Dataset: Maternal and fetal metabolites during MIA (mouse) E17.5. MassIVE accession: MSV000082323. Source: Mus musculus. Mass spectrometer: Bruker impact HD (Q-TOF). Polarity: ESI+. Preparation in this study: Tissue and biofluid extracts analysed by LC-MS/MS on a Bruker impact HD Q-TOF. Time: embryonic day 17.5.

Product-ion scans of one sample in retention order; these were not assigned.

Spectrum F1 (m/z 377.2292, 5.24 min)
(79.019, 10)  (137.046, 13)  (172.937, 8)  (180.035, 8)  (197.984, 7)  (283.020, 9)  (300.977, 8)  (301.138, 20)  (327.967, 8)  (371.211, 10)  (375.217, 8)  (375.245, 9)  (375.270, 13)  (377.228, 100)

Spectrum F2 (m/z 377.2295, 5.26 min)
(105.068, 9)  (138.038, 13)  (154.943, 13)  (156.879, 14)  (162.973, 11)  (182.079, 15)  (269.948, 11)  (272.892, 11)  (301.135, 19)  (316.178, 11)  (323.934, 10)  (331.844, 13)  (334.217, 9)  (377.232, 100)

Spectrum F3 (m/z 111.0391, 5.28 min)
(77.997, 21)  (79.022, 12)  (87.005, 100)  (88.007, 14)  (88.024, 24)  (96.009, 39)  (97.012, 14)  (97.027, 12)  (99.012, 26)  (105.006, 10)  (109.018, 12)

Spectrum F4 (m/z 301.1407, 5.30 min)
(136.934, 4)  (154.946, 7)  (177.959, 4)  (184.070, 4)  (187.002, 6)  (195.151, 5)  (200.057, 5)  (214.992, 4)  (246.987, 5)  (260.866, 4)  (265.027, 5)  (271.081, 4)  (281.006, 4)  (301.138, 100)

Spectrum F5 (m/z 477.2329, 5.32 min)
(136.931, 19)  (149.024, 10)  (172.962, 12)  (310.309, 15)  (339.223, 10)  (341.266, 10)  (341.305, 100)  (364.362, 9)  (383.151, 9)  (394.227, 11)  (396.680, 9)  (410.862, 10)  (433.209, 9)  (477.228, 17)

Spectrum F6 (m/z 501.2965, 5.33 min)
(136.929, 8)  (192.956, 7)  (194.999, 12)  (210.967, 13)  (228.982, 7)  (341.233, 8)  (341.302, 23)  (342.310, 13)  (443.249, 25)  (461.262, 100)  (462.274, 14)  (495.236, 7)  (496.241, 8)  (501.300, 47)

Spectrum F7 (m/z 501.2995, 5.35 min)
(195.002, 16)  (308.946, 10)  (341.303, 33)  (361.271, 7)  (408.780, 8)  (430.780, 7)  (443.249, 25)  (461.200, 9)  (461.258, 100)  (462.259, 17)  (471.271, 9)  (477.218, 11)  (479.775, 14)  (501.302, 53)

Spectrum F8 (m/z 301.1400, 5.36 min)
(118.921, 22)  (154.942, 55)  (158.048, 21)  (162.971, 19)  (172.947, 30)  (190.960, 30)  (192.954, 50)  (211.214, 19)  (228.980, 47)  (229.969, 19)  (231.988, 19)  (288.160, 26)  (290.129, 20)  (301.137, 100)

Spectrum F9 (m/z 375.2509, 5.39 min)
(93.069, 4)  (146.055, 4)  (213.958, 4)  (236.034, 4)  (241.143, 4)  (284.195, 5)  (333.314, 4)  (335.682, 5)  (336.179, 4)  (338.189, 5)  (356.091, 5)  (359.267, 7)  (373.238, 8)  (375.247, 100)

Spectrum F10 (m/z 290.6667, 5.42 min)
(81.070, 39)  (131.005, 38)  (146.977, 39)  (170.911, 41)  (184.069, 36)  (206.943, 50)  (213.959, 50)  (222.946, 47)  (228.981, 100)  (243.020, 41)  (247.163, 42)  (248.942, 34)  (259.007, 44)  (262.138, 36)

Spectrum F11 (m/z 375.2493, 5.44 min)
(104.112, 7)  (106.062, 5)  (110.977, 5)  (123.113, 6)  (172.953, 6)  (229.057, 7)  (230.950, 5)  (237.934, 4)  (291.168, 6)  (304.201, 6)  (319.298, 5)  (330.004, 4)  (373.323, 7)  (375.248, 100)

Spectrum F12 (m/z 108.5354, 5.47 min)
(85.006, 54)  (87.004, 48)  (87.105, 46)  (95.009, 70)  (96.009, 100)  (105.015, 58)

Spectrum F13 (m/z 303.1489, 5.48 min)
(88.039, 100)  (118.921, 39)  (136.932, 59)  (172.951, 48)  (184.072, 44)  (190.960, 37)  (210.969, 72)  (211.205, 35)  (240.996, 41)  (246.989, 56)  (270.144, 37)  (273.010, 42)  (285.241, 49)  (291.167, 57)

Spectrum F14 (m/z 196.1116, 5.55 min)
(79.052, 16)  (81.068, 14)  (91.055, 13)  (100.990, 17)  (109.060, 9)  (121.099, 20)  (131.001, 100)  (132.089, 8)  (137.137, 11)  (139.952, 8)  (149.011, 73)  (149.092, 9)  (167.021, 18)  (196.111, 83)

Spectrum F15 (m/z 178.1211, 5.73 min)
(101.001, 26)  (109.098, 12)  (119.051, 8)  (120.937, 9)  (134.945, 7)  (138.991, 12)  (149.026, 4)  (152.120, 9)  (178.125, 100)

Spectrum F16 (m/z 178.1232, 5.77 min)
(101.003, 8)  (114.977, 7)  (119.046, 25)  (120.052, 10)  (150.943, 5)  (167.087, 8)  (178.120, 100)

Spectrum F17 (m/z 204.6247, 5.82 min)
(116.000, 9)  (121.096, 7)  (149.018, 12)  (163.150, 7)  (164.115, 7)  (167.022, 31)  (180.976, 14)  (182.983, 8)  (184.113, 15)  (192.059, 11)  (193.117, 100)  (194.097, 10)  (200.992, 8)  (202.122, 8)

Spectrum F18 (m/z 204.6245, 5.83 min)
(111.082, 11)  (117.070, 11)  (131.002, 19)  (132.009, 12)  (135.118, 20)  (136.119, 12)  (149.012, 34)  (162.064, 13)  (164.978, 11)  (180.986, 12)  (184.120, 11)  (193.115, 100)  (195.128, 11)  (202.133, 11)

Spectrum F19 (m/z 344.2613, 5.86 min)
(86.106, 10)  (136.930, 11)  (152.999, 5)  (240.237, 6)  (240.270, 21)  (241.271, 7)  (245.106, 5)  (276.098, 6)  (276.742, 7)  (291.224, 5)  (298.185, 10)  (298.256, 15)  (313.178, 6)  (344.262, 100)

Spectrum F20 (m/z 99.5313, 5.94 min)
(77.999, 100)  (88.007, 70)  (89.001, 73)  (96.010, 77)  (97.010, 93)  (97.029, 83)

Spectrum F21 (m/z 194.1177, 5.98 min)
(98.966, 10)  (116.968, 6)  (132.920, 8)  (135.043, 32)  (149.012, 12)  (151.940, 7)  (154.946, 10)  (163.974, 10)  (167.020, 7)  (172.974, 7)  (175.121, 5)  (190.961, 15)  (194.119, 100)

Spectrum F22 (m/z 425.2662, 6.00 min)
(121.102, 11)  (145.113, 11)  (221.120, 11)  (285.282, 7)  (288.913, 7)  (343.195, 11)  (361.200, 8)  (381.027, 8)  (385.249, 10)  (386.267, 10)  (419.254, 7)  (420.933, 8)  (422.760, 7)  (425.263, 100)

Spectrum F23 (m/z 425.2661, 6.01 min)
(137.056, 4)  (174.957, 5)  (256.197, 6)  (306.965, 6)  (310.360, 5)  (353.033, 5)  (367.197, 9)  (372.787, 5)  (382.178, 5)  (385.767, 7)  (402.738, 9)  (422.741, 5)  (423.756, 6)  (425.264, 100)

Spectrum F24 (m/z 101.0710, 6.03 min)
(79.017, 24)  (88.024, 100)  (90.946, 5)  (97.027, 33)  (98.019, 18)  (101.069, 76)

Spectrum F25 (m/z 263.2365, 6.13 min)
(81.068, 16)  (119.086, 19)  (121.097, 12)  (123.115, 7)  (138.060, 8)  (176.152, 7)  (181.159, 7)  (186.098, 7)  (190.171, 8)  (197.023, 7)  (212.109, 7)  (245.223, 8)  (246.229, 6)  (263.234, 100)

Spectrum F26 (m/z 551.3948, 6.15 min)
(89.061, 6)  (149.010, 10)  (197.120, 6)  (206.126, 26)  (243.140, 23)  (319.199, 8)  (331.819, 6)  (337.202, 30)  (355.211, 9)  (371.216, 7)  (374.256, 100)  (374.760, 30)  (375.260, 20)  (548.290, 8)

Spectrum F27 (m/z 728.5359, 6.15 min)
(184.074, 11)  (197.116, 3)  (337.204, 4)  (374.256, 32)  (374.756, 7)  (375.258, 8)  (377.201, 3)  (377.267, 100)  (378.268, 16)  (549.420, 2)  (551.395, 11)  (551.894, 6)  (552.406, 3)

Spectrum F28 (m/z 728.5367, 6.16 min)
(184.072, 18)  (243.144, 3)  (337.203, 4)  (340.294, 3)  (366.269, 2)  (374.255, 15)  (374.755, 8)  (377.266, 100)  (378.267, 18)  (380.277, 2)  (551.400, 8)  (551.895, 6)  (552.403, 2)  (726.534, 4)

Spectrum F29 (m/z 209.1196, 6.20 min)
(125.989, 14)  (131.002, 9)  (131.039, 11)  (144.004, 9)  (144.070, 10)  (149.017, 26)  (150.063, 7)  (153.074, 7)  (167.022, 18)  (172.098, 13)  (175.153, 9)  (181.104, 8)  (193.997, 8)  (209.119, 100)

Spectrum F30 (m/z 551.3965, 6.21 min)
(131.002, 7)  (149.011, 5)  (197.119, 7)  (206.125, 5)  (243.144, 9)  (319.191, 6)  (337.204, 28)  (355.217, 6)  (374.258, 100)  (374.761, 37)  (375.259, 10)  (375.765, 5)  (376.255, 5)  (551.396, 16)
